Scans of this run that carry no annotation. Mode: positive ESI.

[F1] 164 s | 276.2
55.7/45 56.4/55 86.4/49 93.1/46 102.3/51 124.1/88 125.1/72 142.1/161
143.1/54 144.1/42 157.0/51 188.1/49 199.0/42 210.0/48 215.9/50 226.0/45
231.1/57 232.9/62 233.4/47 235.0/79 246.5/50 276.2/999

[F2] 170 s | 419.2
119.8/32 140.9/36 168.1/34 182.1/36 299.1/29 304.4/31 324.9/26 358.1/28
359.1/26 375.9/26 379.2/53 380.1/32 380.1/34 381.2/31 397.2/42 407.9/27
419.1/26 419.2/999

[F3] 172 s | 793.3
112.5/94 113.0/78 120.1/93 135.1/85 141.0/78 146.1/113 184.1/85 197.9/93
239.1/118 260.1/220 261.1/91 278.1/120 379.2/721 380.2/258 397.2/999 397.3/93
398.2/447 399.2/198 445.2/78 636.6/78 695.9/87 732.2/85

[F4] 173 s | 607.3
184.1/25 194.1/27 232.9/32 323.1/26 331.0/24 367.2/29 371.1/38 458.7/26
494.6/24 504.0/33 512.1/34 540.6/24 562.7/30 570.3/36 598.6/36 601.0/26
604.3/26 605.2/21 607.2/38 607.3/999

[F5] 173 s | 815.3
137.0/31 242.8/24 264.8/29 306.1/22 418.7/29 419.2/999 420.2/159 421.1/26
421.1/103 504.0/27 505.0/25 572.9/24 607.3/21 607.3/26 617.8/23 676.2/24
699.2/26 707.1/27 735.3/22 752.8/24 753.1/28 756.6/26

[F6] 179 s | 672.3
229.1/48 244.1/135 245.1/48 273.0/53 296.1/52 300.1/99 324.5/45 337.2/91
355.3/52 359.1/56 359.2/999 360.2/246 362.6/46 442.1/50 532.2/53 548.3/47
585.1/59 586.1/46 603.0/46 623.9/66 625.1/54 631.1/51

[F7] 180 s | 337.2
99.1/20 106.5/20 116.1/46 120.1/20 136.3/24 148.1/21 150.1/24 180.0/20
217.0/21 218.1/70 240.2/25 242.1/25 260.1/59 273.1/23 274.8/21 277.2/23
319.2/74 319.7/22 320.2/50 337.0/22 337.0/23 337.2/999

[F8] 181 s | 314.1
46.9/26 121.0/125 122.0/48 142.8/20 153.0/27 154.1/22 186.7/21 194.3/24
199.0/26 201.0/22 207.1/43 236.3/23 245.0/31 256.4/20 259.1/37 268.5/24
271.5/23 296.1/25 311.1/24 312.1/34 314.1/999 314.1/28

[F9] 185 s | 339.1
76.4/49 116.1/125 229.1/69 231.1/48 237.1/59 257.9/56 258.1/72 259.1/121
266.1/88 267.1/82 268.1/63 281.1/59 282.1/141 283.1/69 294.1/110 295.1/51
296.1/63 311.1/49 319.2/81 337.2/578 339.0/54 339.1/999

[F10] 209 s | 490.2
45.5/35 108.1/30 137.1/37 140.1/53 150.8/45 196.0/41 196.1/37 198.0/42
216.1/66 217.1/42 226.0/33 244.2/37 246.2/42 262.2/334 263.2/303 264.2/106
265.2/84 275.9/32 401.0/35 486.2/99 487.2/999 488.2/648

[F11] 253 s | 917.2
121.1/14 143.1/23 260.0/14 336.0/260 337.0/32 338.0/21 358.1/47 359.1/14
380.1/547 381.1/94 382.1/32 383.1/10 470.1/999 471.1/200 472.1/71 473.1/11

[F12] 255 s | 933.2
352.0/69 358.1/44 359.1/46 396.0/232 397.0/37 399.0/45 437.8/52 470.1/54
484.2/39 486.1/999 487.1/132 488.1/110 490.1/47 517.8/39 527.0/55 634.7/41
777.3/41 838.7/36 850.5/47 885.0/48 888.4/42 889.1/47

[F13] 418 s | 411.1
159.0/38 191.0/44 194.3/37 213.3/48 279.9/41 299.0/40 301.1/42 304.9/35
339.3/56 360.6/41 369.5/35 371.2/54 379.0/49 398.0/43 408.1/40 411.1/999
411.2/28

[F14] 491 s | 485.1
133.1/47 227.0/58 262.9/45 281.9/47 290.9/50 318.1/53 365.9/47 401.1/47
412.8/52 421.4/37 431.6/47 437.3/54 439.2/47 465.2/38 469.7/48 482.3/42
483.4/44 485.0/46 485.1/999

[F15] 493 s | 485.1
158.1/28 163.4/21 172.1/19 206.6/19 210.1/31 308.2/21 372.8/21 414.3/19
415.2/21 428.8/24 433.8/22 450.2/26 470.3/16 482.3/20 482.8/34 483.4/42
485.1/999 485.3/20

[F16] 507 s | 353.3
121.9/61 136.9/60 184.9/70 200.9/79 242.1/75 262.0/75 286.5/84 291.3/67
311.2/67 313.3/53 314.3/67 315.2/67 331.3/266 351.2/68 353.3/999

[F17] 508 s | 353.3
107.6/54 131.1/55 156.0/46 160.7/44 252.2/49 266.9/64 270.3/51 288.9/61
295.3/95 296.3/39 307.9/48 313.3/76 313.7/45 314.3/55 331.3/138 332.3/38
351.1/66 353.3/999

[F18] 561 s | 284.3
140.3/79 144.0/75 172.1/79 172.2/92 201.2/85 209.2/98 210.9/71 239.9/73
261.0/71 265.7/79 269.1/81 273.2/85 282.3/51 284.3/999

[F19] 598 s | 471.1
48.9/34 60.3/36 63.5/44 116.1/130 159.0/32 172.1/329 173.1/41 175.1/29
180.0/32 184.9/34 200.9/33 230.9/30 268.0/46 278.3/29 286.0/102 288.0/49
396.2/26 467.5/26 468.3/35 469.2/40 471.1/999 471.3/41

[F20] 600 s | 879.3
108.0/40 116.1/39 159.0/34 172.1/160 216.9/34 227.0/160 269.0/34 311.9/36
318.0/49 362.9/53 430.9/36 471.1/999 472.1/330 473.1/704 473.8/49 474.1/155
474.2/37 474.9/35 475.1/75 519.3/41 566.9/39 740.3/35

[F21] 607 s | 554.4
116.1/66 133.1/70 159.0/59 263.1/63 264.9/64 268.1/75 284.8/58 331.8/70
352.9/66 354.9/58 415.1/58 417.2/59 420.9/82 444.8/64 445.2/56 473.1/61
510.6/66 543.4/81 551.3/66 552.4/140 554.3/69 554.4/999

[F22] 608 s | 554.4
159.0/61 160.0/43 177.1/46 216.9/36 227.0/123 352.9/47 358.3/49 362.9/59
417.7/61 420.9/75 457.1/61 483.1/59 498.9/52 525.3/52 526.7/53 543.4/62
551.9/100 552.3/53 552.4/96 554.4/999 554.5/40 554.7/53

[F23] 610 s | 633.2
157.0/34 159.0/110 222.9/43 227.0/300 232.9/35 294.9/52 335.8/40 362.9/248
402.8/42 430.9/335 465.2/36 498.9/42 566.9/47 566.9/46 600.4/43 607.0/39
620.0/40 622.9/39 631.4/41 633.1/999 633.3/35 633.4/54

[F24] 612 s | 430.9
118.4/81 150.3/78 159.0/104 160.0/65 161.0/57 169.1/53 188.1/80 227.0/999
228.0/57 228.2/41 228.4/51 294.9/108 362.9/54 365.0/50 365.1/61 371.2/53
429.3/58 430.7/65 431.2/55 431.2/58

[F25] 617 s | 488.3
129.3/68 216.9/68 226.9/159 250.2/89 254.1/80 276.2/60 285.9/79 298.2/63
326.7/63 351.2/108 352.2/84 352.9/114 359.8/77 376.3/90 380.8/67 411.0/77
427.3/60 430.9/68 450.8/61 477.3/68 485.8/63 488.3/999

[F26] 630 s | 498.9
66.6/44 79.0/44 159.0/144 184.9/50 209.3/53 227.0/999 236.1/44 294.9/102
320.9/46 360.3/43 362.2/48 362.9/89 388.2/45 420.8/43 430.9/100 495.6/52
495.7/54 496.3/157 496.6/68 497.3/54 497.3/75 497.4/46

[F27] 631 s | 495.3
74.3/75 75.9/45 159.0/79 215.8/48 227.0/559 228.9/54 243.9/47 245.0/52
264.9/47 270.3/48 275.8/63 294.9/93 362.9/195 381.3/51 418.3/48 433.3/55
456.1/49 469.9/78 492.8/59 493.3/48 495.3/999 495.6/134

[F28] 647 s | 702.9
55.0/53 159.0/378 160.0/61 209.0/61 227.0/956 228.0/61 229.0/59 291.0/56
294.9/128 337.1/56 362.9/283 430.9/999 431.9/80 432.9/100 447.9/62 498.9/167
499.9/86 514.9/62 566.9/185 567.9/61 568.9/111 570.4/61

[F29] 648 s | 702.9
91.0/37 118.3/41 159.0/190 174.9/38 179.9/50 183.7/47 219.0/38 227.0/566
228.0/40 229.0/48 243.9/42 294.9/54 362.9/210 375.2/40 430.9/999 431.9/104
498.9/206 500.9/40 566.9/139 634.9/82 702.9/54 702.9/46

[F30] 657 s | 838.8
85.2/87 91.0/85 159.0/338 206.9/89 227.0/999 228.0/83 294.9/103 303.5/91
307.9/91 329.3/97 362.9/334 412.9/85 430.9/389 498.9/179 503.1/85 528.8/91
566.9/318 567.9/95 634.9/232 702.9/371 770.9/133 772.9/87

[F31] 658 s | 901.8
151.0/80 159.0/157 217.1/71 227.0/999 229.7/72 294.0/71 354.9/89 362.9/200
363.9/138 379.9/75 420.9/74 422.9/69 430.9/207 498.9/123 565.9/72 634.9/280
699.5/77 702.7/71 702.9/156 770.8/156 825.8/72 898.6/112

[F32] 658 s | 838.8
60.6/76 150.7/108 159.0/215 227.0/999 228.0/149 229.0/125 294.9/89 295.0/74
354.9/81 357.3/94 425.1/79 430.9/255 431.9/151 441.3/87 457.1/77 498.9/136
566.9/366 567.9/100 634.9/304 702.9/334 770.9/149 838.8/77

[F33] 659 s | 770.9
117.7/68 159.0/256 218.8/71 227.0/999 237.2/70 262.9/59 294.9/154 362.9/264
371.0/60 396.2/68 430.9/288 431.9/86 488.9/119 498.9/631 566.9/213 567.9/108
633.5/59 634.9/108 651.9/59 702.9/97 770.7/59 770.8/59

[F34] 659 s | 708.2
148.9/142 159.0/91 174.9/96 216.9/96 227.0/270 229.0/106 229.0/120 245.0/89
288.0/91 294.9/108 306.9/96 362.9/108 430.9/142 434.9/94 446.9/108 465.2/94
496.8/106 617.1/96 703.8/99 705.5/144 706.5/142 708.2/999

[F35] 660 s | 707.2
64.4/33 84.5/34 159.0/55 227.0/271 242.9/41 294.9/34 362.9/104 363.9/47
364.9/31 430.9/73 431.9/84 437.9/48 439.0/40 498.9/64 499.9/43 511.8/31
634.9/50 641.0/33 697.2/38 702.8/37 705.5/36 707.2/999

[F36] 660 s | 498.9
56.4/51 90.8/57 91.0/61 121.0/52 159.0/236 184.9/67 227.0/999 228.0/135
288.0/55 295.0/87 314.0/58 362.9/138 363.9/61 430.9/102 432.9/52 457.1/52
496.3/163 496.3/60 496.8/79 497.4/51

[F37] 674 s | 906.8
60.1/91 102.8/87 159.0/280 223.2/81 227.0/999 228.0/79 294.9/139 295.0/75
308.9/72 352.9/72 362.9/491 430.9/173 498.9/161 499.0/85 566.9/155 624.9/72
634.9/308 639.1/87 669.0/72 702.9/316 770.9/145 906.6/109

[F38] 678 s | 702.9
50.3/75 157.8/80 159.0/322 160.0/79 216.0/69 227.0/999 228.0/116 229.0/73
244.9/84 294.9/178 303.9/77 362.9/301 363.9/148 365.9/71 430.9/975 431.9/180
498.9/225 499.9/71 552.5/79 566.9/211 634.9/127 700.0/79

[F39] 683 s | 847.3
159.0/149 227.0/999 228.0/162 242.9/138 243.9/89 259.2/97 294.9/125 362.9/333
430.9/368 446.9/93 451.2/86 498.9/190 499.9/86 566.9/194 575.9/86 709.8/99
770.9/87 777.6/86 777.8/125 779.5/123 787.8/87 805.2/93

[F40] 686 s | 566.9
92.0/50 97.7/60 159.0/244 162.6/48 163.0/83 165.0/48 227.0/795 227.9/87
243.9/47 263.3/48 294.9/355 301.1/58 362.6/50 362.9/999 364.9/55 400.5/83
430.9/307 431.9/102 498.7/48 498.9/91 532.4/85 566.9/76

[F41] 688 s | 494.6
91.0/74 110.6/66 114.4/81 121.0/76 159.0/93 181.9/70 216.9/79 226.9/999
283.9/66 289.1/83 307.1/96 362.9/168 381.3/76 385.2/66 397.2/68 448.8/79
456.1/68 460.8/81 463.3/77 489.8/72 491.3/77 494.6/402

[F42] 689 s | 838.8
159.0/181 227.0/999 228.0/100 242.9/59 294.9/166 297.0/77 362.9/282 364.9/65
379.9/63 430.9/310 498.9/103 521.1/60 566.9/495 567.9/73 634.9/153 635.9/67
695.8/75 699.1/67 702.9/384 704.9/66 770.9/200 838.6/145

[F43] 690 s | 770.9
159.0/287 208.0/65 226.9/67 227.0/999 228.0/122 242.9/67 294.9/105 300.2/65
362.9/190 363.9/70 430.9/475 447.9/83 498.9/360 499.9/80 566.9/267 567.9/67
568.9/72 631.0/70 634.9/198 635.9/67 702.9/72 770.8/67

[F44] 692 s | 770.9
84.8/73 110.4/78 159.0/262 227.0/999 228.0/110 234.9/69 294.9/113 362.9/410
378.2/81 430.9/815 431.9/82 498.9/536 499.9/103 566.9/636 567.9/94 567.9/79
615.8/85 634.9/346 702.9/201 729.2/70 749.5/79 770.8/92

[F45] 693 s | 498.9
68.4/38 101.4/40 140.3/39 158.9/36 159.0/228 159.0/34 160.0/41 161.0/37
210.1/33 227.0/999 228.0/105 229.0/36 294.9/175 296.9/38 362.9/136 430.9/50
434.9/36 495.6/37 496.3/71 497.3/37 497.4/46 499.3/35

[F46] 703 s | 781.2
124.9/58 159.0/87 215.6/69 227.0/256 239.0/48 243.9/67 267.1/52 352.9/54
362.9/135 371.1/49 384.2/51 406.9/53 430.9/164 447.9/85 498.9/70 510.9/65
522.6/51 579.9/60 634.9/75 779.5/73 779.5/326 781.2/999

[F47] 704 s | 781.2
50.0/58 159.0/92 174.9/58 227.0/433 228.0/195 264.1/70 284.0/63 358.9/63
362.9/77 371.1/65 378.9/73 430.9/123 443.3/70 511.9/63 514.9/61 522.8/62
566.9/81 650.9/69 715.8/66 719.9/87 779.5/117 781.2/999

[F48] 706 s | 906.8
159.0/69 160.0/59 227.0/999 228.9/54 242.9/74 243.9/63 294.9/157 336.9/59
362.9/123 364.9/53 430.6/59 430.9/288 497.0/57 498.9/104 566.9/99 634.9/252
692.9/57 702.9/133 703.9/67 770.8/158 838.8/67 906.6/104

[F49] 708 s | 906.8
159.0/244 183.0/65 197.4/92 224.4/65 227.0/999 271.0/117 283.0/64 294.9/146
317.9/68 362.9/211 430.9/226 432.0/65 447.9/64 498.9/161 566.9/140 634.9/526
702.9/228 702.9/67 703.9/93 770.9/457 836.9/69 838.8/115

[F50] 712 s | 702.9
159.0/301 206.8/51 216.9/39 222.9/39 227.0/731 228.0/75 228.9/54 243.9/37
294.9/121 362.9/457 428.6/40 430.9/999 431.9/135 432.9/69 498.9/329 523.0/36
566.9/181 567.9/68 634.9/112 670.0/55 700.6/40 702.9/51

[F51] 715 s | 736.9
97.9/71 119.5/73 159.0/229 227.0/999 228.0/79 229.0/75 294.9/73 336.9/75
362.9/294 363.9/73 380.9/77 393.3/111 430.9/261 431.2/71 498.9/79 566.9/89
642.1/83 694.8/77 702.9/225 708.9/79 734.5/158 736.5/77

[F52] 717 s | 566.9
91.0/32 140.8/35 157.0/41 159.0/275 161.0/43 227.0/999 270.9/38 284.9/38
287.2/35 294.9/101 295.9/72 296.9/41 313.0/33 362.9/616 363.0/49 363.9/62
430.9/605 431.9/78 432.9/58 435.2/33 498.9/59 542.1/41

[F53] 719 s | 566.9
44.9/47 53.6/45 124.4/53 159.0/419 227.0/999 229.0/39 294.9/42 294.9/236
296.9/40 343.6/40 361.7/38 362.9/828 363.9/95 430.9/431 431.9/66 437.9/44
490.9/40 498.9/130 530.8/46 532.3/65 533.9/41 566.9/57

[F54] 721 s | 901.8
227.0/999 227.2/69 269.0/69 288.2/66 295.9/64 362.9/228 393.8/86 396.3/105
402.9/69 420.9/145 428.0/81 430.9/221 498.9/165 498.9/79 594.9/64 634.9/226
702.9/115 767.4/64 770.8/186 838.8/123 839.8/79 898.6/95

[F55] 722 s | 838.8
159.0/142 195.0/50 202.0/54 226.8/53 227.0/999 228.0/49 229.0/59 294.9/106
362.9/146 430.9/204 479.1/47 498.9/135 524.8/75 566.9/212 567.9/46 568.9/80
634.9/114 635.9/59 702.9/316 704.9/50 770.9/54 834.6/52

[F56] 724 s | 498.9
56.6/21 72.6/27 136.8/22 159.0/228 170.9/34 184.9/24 227.0/999 228.0/46
229.0/24 271.0/21 279.2/22 294.9/43 362.9/175 430.9/78 431.9/27 467.4/24
467.8/25 470.8/25 475.4/22 489.8/24 495.6/28 496.3/25

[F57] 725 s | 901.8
135.1/65 159.0/135 227.0/999 336.9/101 362.9/431 366.9/101 420.9/65 430.3/77
430.9/87 432.9/68 441.2/84 498.9/174 556.8/66 566.9/143 626.9/68 634.9/179
701.7/68 702.9/143 703.9/90 762.8/128 838.9/131 838.9/66

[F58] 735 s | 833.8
48.5/65 69.4/65 73.0/58 110.1/79 113.0/85 159.0/189 216.9/63 223.0/68
227.0/999 242.9/61 330.5/65 362.9/158 422.9/64 430.9/222 488.8/67 492.9/64
498.4/61 498.9/124 566.9/200 568.9/65 634.9/162 702.9/168

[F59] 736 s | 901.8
91.0/75 106.2/72 117.0/73 159.0/218 200.9/79 227.0/999 278.2/84 294.9/98
317.9/73 318.9/77 354.9/73 362.9/161 363.9/72 388.9/77 430.9/285 485.3/79
634.9/331 702.9/308 770.9/149 838.8/77 894.9/72 898.6/104

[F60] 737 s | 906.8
76.8/54 159.0/260 203.0/56 227.0/999 228.0/95 294.9/116 301.8/57 311.9/55
362.9/269 363.0/49 430.9/245 431.9/52 435.1/49 498.9/192 566.9/210 634.9/213
702.9/191 736.9/55 770.8/419 771.9/90 838.8/67 906.6/96

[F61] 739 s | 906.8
159.0/239 227.0/999 228.0/66 228.9/63 294.9/63 362.9/152 364.9/64 427.0/56
430.9/257 498.9/203 566.9/175 568.9/64 617.4/57 634.9/150 660.3/63 702.9/264
770.9/256 804.8/64 838.8/111 839.8/72 906.6/188 906.8/78

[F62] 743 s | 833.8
159.0/98 227.0/999 236.1/90 269.0/117 294.9/228 362.9/203 364.9/111 394.9/96
430.9/282 456.7/111 498.9/177 505.4/92 546.3/94 556.9/102 566.9/186 626.9/96
634.9/147 694.8/109 699.6/85 702.9/625 770.8/120 786.8/87

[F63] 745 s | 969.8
90.4/76 159.0/123 227.0/999 228.9/80 242.9/90 294.9/125 362.9/340 408.1/100
430.9/440 498.9/303 566.9/131 634.9/133 694.8/78 695.9/104 702.9/313 704.9/82
727.9/82 770.9/154 838.8/250 839.8/90 839.9/80 967.6/82

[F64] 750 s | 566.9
159.0/327 161.1/32 192.6/41 227.0/816 228.0/40 229.0/47 243.9/32 294.9/213
302.2/33 334.0/35 346.2/36 359.3/37 362.9/999 364.9/43 429.2/36 430.9/52
430.9/592 431.9/75 433.1/45 498.9/35 533.8/37 564.3/36

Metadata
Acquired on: maXis
Preparation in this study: Compounds in DMSO at 10 mM, pooled from plate wells, analysed by LC-MS/MS on a maXis qTOF.
Run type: standard
Material: pooled drug library compounds in DMSO
Extract: DMSO
Dataset: FDA(Selleckchemicals) NIHcollectionIandII
